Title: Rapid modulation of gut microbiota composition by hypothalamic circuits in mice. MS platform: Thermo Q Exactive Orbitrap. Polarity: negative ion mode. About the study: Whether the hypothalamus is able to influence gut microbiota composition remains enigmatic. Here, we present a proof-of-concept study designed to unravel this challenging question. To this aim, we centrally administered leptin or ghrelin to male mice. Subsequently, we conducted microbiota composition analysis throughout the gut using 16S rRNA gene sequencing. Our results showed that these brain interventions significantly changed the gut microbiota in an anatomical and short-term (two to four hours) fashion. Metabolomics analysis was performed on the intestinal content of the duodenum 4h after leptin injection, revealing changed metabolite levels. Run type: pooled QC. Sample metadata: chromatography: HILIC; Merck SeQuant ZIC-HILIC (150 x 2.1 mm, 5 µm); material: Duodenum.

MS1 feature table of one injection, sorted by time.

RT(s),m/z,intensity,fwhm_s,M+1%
283,130.9312,1.7e5,55,-
283,132.0315,1.3e5,16,-
283,101.0254,1.2e5,19,-
283,133.0519,1.1e5,46,-
283,136.8929,1.0e5,23,-
283,290.0814,6.3e4,16,-
283,182.9229,6.2e4,111,-
283,128.9301,5.5e4,75,-
283,163.0161,4.1e4,29,-
283,234.0620,3.5e4,26,-
286,134.8959,3.1e5,26,-
286,83.0255,2.8e5,52,-
286,347.1351,1.7e5,20,-
286,163.0623,1.4e5,23,-
286,183.0052,1.4e5,68,-
286,430.2083,6.7e4,16,-
286,145.0154,5.8e4,46,-
286,164.0478,4.5e4,56,-
286,212.9798,4.2e4,43,-
289,250.0680,6.5e5,16,-
289,291.0832,4.8e5,16,14
289,66.0097,3.5e5,39,-
289,281.0543,3.3e5,13,-
289,245.0778,1.5e5,13,-
289,702.3667,1.4e5,13,-
289,308.0733,1.3e5,13,-
289,329.0823,1.2e5,39,-
289,155.8753,8.4e4,16,-
289,138.0209,6.9e4,78,-
289,417.1992,6.1e4,16,-
289,88.0045,5.5e4,131,-
289,136.0163,5.4e4,56,-
289,63.9925,5.3e4,36,-
289,138.8614,4.9e4,20,-
289,114.0209,4.8e4,62,-
289,91.0144,3.5e4,16,-
289,121.0308,3.3e4,49,-
289,203.0567,2.9e4,26,-
293,80.9752,9.1e5,65,-
293,570.3109,6.3e5,23,33
293,231.9319,4.1e5,29,-
293,207.0516,3.2e5,17,-
293,223.0498,3.1e5,16,-
293,245.9841,2.8e5,46,-
293,259.0223,2.1e5,17,-
293,188.0571,1.6e5,29,-
293,161.0465,1.5e5,29,-
293,99.0096,1.5e5,42,-
293,236.0603,1.5e5,17,-
293,332.1466,1.3e5,17,-
293,225.0465,1.3e5,13,-
293,507.2233,1.2e5,16,-
293,154.9997,1.2e5,29,-
293,167.0570,1.1e5,13,-
293,243.9924,1.1e5,26,-
293,286.0414,1.0e5,23,-
293,186.0419,9.8e4,36,-
293,219.0148,8.8e4,55,-
293,118.9054,8.7e4,29,-
293,241.0125,8.7e4,33,-
293,100.0049,8.4e4,36,-
293,363.1298,8.3e4,13,-
293,308.0812,8.2e4,29,-
293,212.9993,8.2e4,20,-
293,164.8372,7.6e4,13,-
293,368.1227,7.5e4,13,-
293,122.9771,7.4e4,33,-
293,210.0414,7.1e4,20,-
293,138.9719,7.1e4,56,-
293,261.0194,7.0e4,20,-
293,156.0063,6.4e4,39,-
293,205.0722,5.8e4,20,-
293,157.8731,5.7e4,16,-
293,325.1845,5.7e4,72,-
293,268.0305,5.6e4,23,-
293,125.0005,5.5e4,52,-
293,380.1748,5.5e4,39,-
293,245.9471,5.2e4,13,-
293,232.9321,4.9e4,20,-
293,208.9860,4.8e4,23,-
293,192.0345,4.8e4,33,-
293,110.9770,4.5e4,26,-
293,195.0342,4.0e4,39,-
293,189.0047,4.0e4,17,-
293,154.0270,3.8e4,39,-
293,190.9296,3.8e4,20,-
293,178.0269,3.2e4,52,-
293,130.9937,3.1e4,42,-
296,134.8663,7.9e5,23,-
296,254.0153,7.9e5,23,7
296,175.0257,5.2e5,46,-
296,211.0289,4.7e5,29,-
296,245.1143,3.9e5,17,-
296,136.8644,3.2e5,23,-
296,133.0155,3.2e5,29,-
296,169.0516,3.0e5,36,-
296,375.1316,2.8e5,16,-
296,160.8430,2.6e5,17,-
296,162.8402,2.6e5,17,-
296,411.1082,2.4e5,13,-
296,440.1695,2.3e5,13,-
296,211.0022,2.2e5,17,-
296,225.0078,2.1e5,23,-
296,530.2789,2.0e5,26,39
296,556.3321,2.0e5,17,-
296,350.1281,1.9e5,36,-
296,738.5095,1.9e5,17,47
296,359.1574,1.8e5,17,-
296,96.0099,1.7e5,65,-
296,467.1887,1.7e5,13,-
296,255.0884,1.7e5,16,-
296,189.0414,1.5e5,17,-
296,116.9299,1.3e5,39,-
296,201.0540,1.3e5,13,-
296,188.0232,1.2e5,26,-
296,392.1387,1.2e5,23,-
296,153.0239,1.2e5,17,-
296,80.9656,1.2e5,26,-
296,238.0206,1.1e5,20,-
296,166.0155,1.1e5,33,-
296,577.1599,9.9e4,16,-
296,305.0125,9.7e4,20,-
296,237.0256,9.5e4,59,-
296,218.0132,9.3e4,33,-
296,308.1098,9.3e4,10,-
296,165.0315,9.1e4,69,-
296,72.9932,8.9e4,49,-
296,890.4252,8.7e4,16,62
296,191.9947,8.6e4,36,-
296,392.1748,8.5e4,20,-
296,139.0048,8.3e4,29,-
296,82.9465,8.3e4,42,-
296,395.1338,8.2e4,13,-
296,142.9998,8.2e4,23,-
296,740.5235,8.1e4,10,-
296,199.0383,8.0e4,33,-
296,127.0161,8.0e4,52,-
296,236.0053,7.9e4,16,-
296,311.1684,7.7e4,16,-
296,159.0674,7.3e4,65,-
296,152.9875,7.3e4,13,-
296,191.0204,6.8e4,26,-
296,168.0160,6.7e4,17,-
296,211.0827,6.0e4,20,-
296,310.9319,5.8e4,49,-
296,525.2688,5.5e4,16,-
296,187.9425,5.2e4,20,-
296,177.0415,5.1e4,30,-
296,85.0047,4.7e4,65,-
296,339.2002,4.3e4,91,-
296,146.0372,4.2e4,65,-
296,166.0519,4.0e4,36,-
296,229.0870,3.9e4,88,-
296,165.0203,3.8e4,23,-
296,107.9951,3.7e4,42,-
296,160.8980,3.5e4,39,-
299,291.0985,8.5e5,20,13
299,159.0309,1.1e5,26,-
299,327.0755,1.0e5,16,-
299,742.3608,6.5e4,16,-
299,116.9084,6.0e4,49,-
299,88.9886,5.1e4,26,-
299,140.9817,4.1e4,39,-
299,90.9861,2.6e4,23,-
303,61.9864,1.4e5,20,-
303,124.0165,1.0e5,52,-
303,112.9826,8.2e4,26,-
303,140.0365,7.6e4,56,-
303,106.0239,7.2e4,36,-
303,91.0147,6.4e4,72,-
303,806.3936,5.3e4,16,-
303,202.0728,5.0e4,16,-
303,139.0160,3.6e4,72,-
306,132.9930,8.9e5,23,-
306,349.0892,7.2e5,13,-
306,756.3419,5.6e5,16,33
306,333.0941,4.5e5,13,13
306,371.0059,4.1e5,13,-
306,228.9826,1.9e5,245,-
306,373.0027,1.7e5,13,-
306,390.0981,1.6e5,16,-
306,200.0569,1.5e5,16,-
306,278.9692,1.5e5,16,-
306,126.0321,1.1e5,26,-
306,362.1027,1.1e5,20,-
306,423.0471,1.1e5,13,-
306,443.1321,1.0e5,13,-
306,151.0760,9.9e4,16,-
306,110.0260,9.4e4,26,-
306,229.0097,9.4e4,85,-
306,244.0592,7.4e4,16,-
306,72.2684,6.7e4,13,-
306,714.5101,6.1e4,30,-
306,140.9875,5.3e4,68,-
306,122.0261,5.2e4,39,-
306,84.2637,4.4e4,13,-
306,151.0150,4.0e4,49,-
309,257.0527,4.3e5,13,-
309,664.3033,3.7e5,16,27
309,265.0188,3.6e5,16,-
309,187.0037,2.8e5,16,-
309,197.0322,2.6e5,16,-
309,539.1812,1.4e5,20,-
309,108.0214,1.3e5,13,-
309,158.0468,1.1e5,20,-
309,91.9899,1.0e5,13,-
309,241.0580,9.0e4,13,-
309,74.0378,8.1e4,10,-
309,106.0058,6.3e4,49,-
309,161.0113,3.3e4,33,-
309,113.0188,2.8e4,46,-
309,112.9551,2.5e4,39,-
312,182.9980,3.3e5,78,-
312,206.0502,4.2e4,30,-
316,90.9808,1.6e5,33,-
316,204.0703,4.2e4,23,-
319,66.0097,3.9e5,29,-
319,91.0005,2.5e5,78,-
319,111.0101,1.5e5,49,-
319,236.0528,1.1e5,13,-
319,155.0473,6.0e4,16,-
319,138.8614,4.4e4,36,-
319,135.0213,3.3e4,26,-
322,163.0623,2.5e5,16,-
322,366.9848,1.2e5,42,-
322,85.0299,1.1e5,62,-
322,191.0105,8.7e4,72,-
322,239.9974,6.5e4,39,-
322,112.0529,4.3e4,98,-
322,136.8929,4.3e4,26,-
322,184.9852,3.1e4,23,-
325,86.0001,9.1e5,29,-
325,132.8691,7.0e5,26,-
325,145.0153,4.2e5,16,-
325,134.8663,3.7e5,32,-
325,136.8643,1.8e5,29,-
325,447.1346,7.7e4,23,-
325,401.1565,7.3e4,13,-
325,182.9734,5.9e4,49,-
325,116.0366,3.4e4,39,-
325,121.0308,3.1e4,13,-
325,79.9540,2.1e4,20,-
329,183.0568,4.6e4,26,-
332,230.9981,3.9e5,114,14
335,182.9826,3.5e5,13,-
338,86.0001,6.2e5,19,-
338,168.9822,1.6e5,19,-
338,71.7951,2.6e4,32,-
342,193.0183,5.8e4,26,-
342,79.9543,3.4e4,78,-
348,514.3169,6.6e5,55,-
348,473.1456,3.3e5,13,-
348,408.0902,1.6e5,13,-
348,514.3699,9.5e4,29,-
351,128.5745,6.7e5,26,-
351,128.8252,1.9e5,29,-
351,513.9720,1.2e5,13,-
355,556.3326,1.4e5,20,-
355,547.2937,1.2e5,20,-
355,79.9565,4.2e4,43,-
358,286.0026,5.6e5,10,-
361,152.9874,2.2e5,10,-
361,90.9886,4.5e4,43,-
364,336.1124,9.2e4,13,-
364,229.0096,7.3e4,26,-
368,68.9958,8.9e5,33,-
368,117.0206,8.7e5,13,-
368,266.0628,7.9e5,10,-
368,226.9969,6.9e5,13,-
368,175.0257,6.7e5,16,-
368,239.0444,5.5e5,10,-
368,528.2627,5.4e5,13,32
368,254.0150,4.5e5,13,-
368,178.9782,4.4e5,50,-
368,144.9929,3.6e5,20,-
368,147.0310,3.4e5,13,-
368,182.9827,3.0e5,29,-
368,231.9319,2.7e5,16,-
368,182.9985,2.4e5,40,-
368,229.0064,1.8e5,43,-
368,169.0516,1.1e5,29,-
368,138.0208,8.8e4,26,-
368,338.1282,8.2e4,13,-
368,103.0048,7.8e4,20,-
368,112.9910,7.4e4,20,-
368,72.9933,6.2e4,36,-
368,204.0341,6.1e4,20,-
368,191.0203,5.4e4,20,-
368,166.0156,4.9e4,33,-
368,438.9653,4.7e4,13,-
368,279.2328,3.3e4,20,-
371,417.1193,9.1e5,10,-
371,134.8665,4.3e5,23,-
371,173.0576,2.8e5,13,-
371,84.9912,2.6e5,40,-
371,66.0097,2.1e5,33,-
371,498.2892,2.1e5,20,31
371,136.8644,2.0e5,26,-
371,706.3135,1.9e5,36,-
371,90.9812,1.8e5,56,-
371,91.0095,1.7e5,40,-
371,140.9874,8.4e4,16,-
371,743.5429,7.4e4,26,-
371,112.9827,6.4e4,33,-
371,209.0129,6.1e4,10,-
371,182.9234,4.8e4,65,-
371,91.0195,4.6e4,108,-
371,137.0256,4.2e4,16,-
371,88.0045,4.2e4,46,-
371,191.0105,4.1e4,43,-
371,137.9679,3.6e4,26,-
374,91.0016,7.2e5,69,-
374,762.3882,7.0e5,13,43
374,199.0385,6.4e5,13,-
374,555.2737,5.7e5,13,-
374,201.0355,2.0e5,13,-
374,337.0387,1.2e5,13,-
374,109.0420,3.4e4,16,-
378,91.0018,7.2e5,115,-
378,690.3183,5.9e4,20,-
378,433.2362,4.7e4,20,-
381,182.9977,1.9e5,55,-
381,513.9721,1.2e5,33,-
381,514.6055,7.9e4,26,-
381,191.9948,3.2e4,26,-
381,228.9014,3.1e4,23,-
381,311.1687,2.2e4,26,-
384,132.8691,4.5e5,13,-
384,774.5474,3.5e5,16,54
384,507.2732,2.8e5,16,-
384,778.5768,7.9e4,17,-
384,707.3171,7.6e4,23,-
384,514.3801,5.9e4,13,-
384,113.0258,3.8e4,40,-
387,528.2988,6.0e5,13,-
387,128.5744,5.3e5,26,-
387,746.5139,4.9e5,17,51
387,515.3274,3.1e5,26,-
387,80.9655,2.3e5,13,-
387,216.0994,2.1e5,13,-
387,748.5302,1.7e5,17,52
387,128.8251,1.4e5,26,-
387,511.3033,8.9e4,13,-
387,118.0173,3.7e4,50,-
391,750.5474,2.9e5,17,37
391,91.0271,2.0e5,69,-
391,91.9907,1.8e5,30,-
391,704.2984,1.3e5,13,-
391,684.2763,3.8e4,13,-
394,483.2731,5.6e5,10,-
394,508.2217,5.3e5,13,-
394,790.5412,4.5e5,10,40
394,168.9822,3.6e5,20,-
394,722.5142,3.5e5,13,-
394,764.5264,3.4e5,10,49
394,189.0048,1.9e5,13,-
394,788.5255,1.2e5,13,-
394,776.5619,7.9e4,30,53
397,762.5109,4.3e5,10,-
397,885.5509,3.8e5,17,51
401,738.5088,6.5e5,13,47
401,857.5220,1.6e5,23,-
401,179.0029,8.0e4,14,-
404,740.5233,6.2e5,13,-
407,714.5097,7.6e5,13,-
407,139.0082,6.4e5,13,-
407,80.9655,5.2e5,20,-
411,79.9538,5.8e4,23,-
414,861.5529,7.8e5,16,47
414,91.9912,2.5e5,26,-
417,128.8252,5.1e5,19,-
417,498.2495,1.0e5,19,-
417,79.9566,8.3e4,23,-
417,129.0757,8.1e4,13,-
417,482.2529,7.7e4,16,-
420,514.3476,7.0e5,19,-
420,514.5956,4.3e5,16,21
420,287.6115,4.0e5,10,-
420,496.2712,2.7e5,16,-
420,513.9642,2.2e5,16,-
420,513.9851,1.9e5,16,-
420,271.1273,1.5e5,26,-
424,723.9817,2.8e5,16,26
427,706.3136,5.0e5,13,33
427,243.1714,3.4e5,13,-
427,338.9721,2.3e5,10,-
427,194.9976,1.7e5,10,-
430,91.0017,8.7e5,39,-
430,134.8664,8.6e5,10,-
430,134.0188,7.4e5,19,-
430,135.9721,5.5e5,58,-
430,146.0293,4.6e5,75,-
430,71.0139,3.9e5,10,-
430,84.9912,3.1e5,42,-
430,162.9835,2.8e5,65,-
430,66.0097,2.3e5,16,-
430,182.9810,2.0e5,65,-
430,409.2360,1.7e5,29,-
430,130.9312,1.6e5,62,-
430,184.9936,1.6e5,58,-
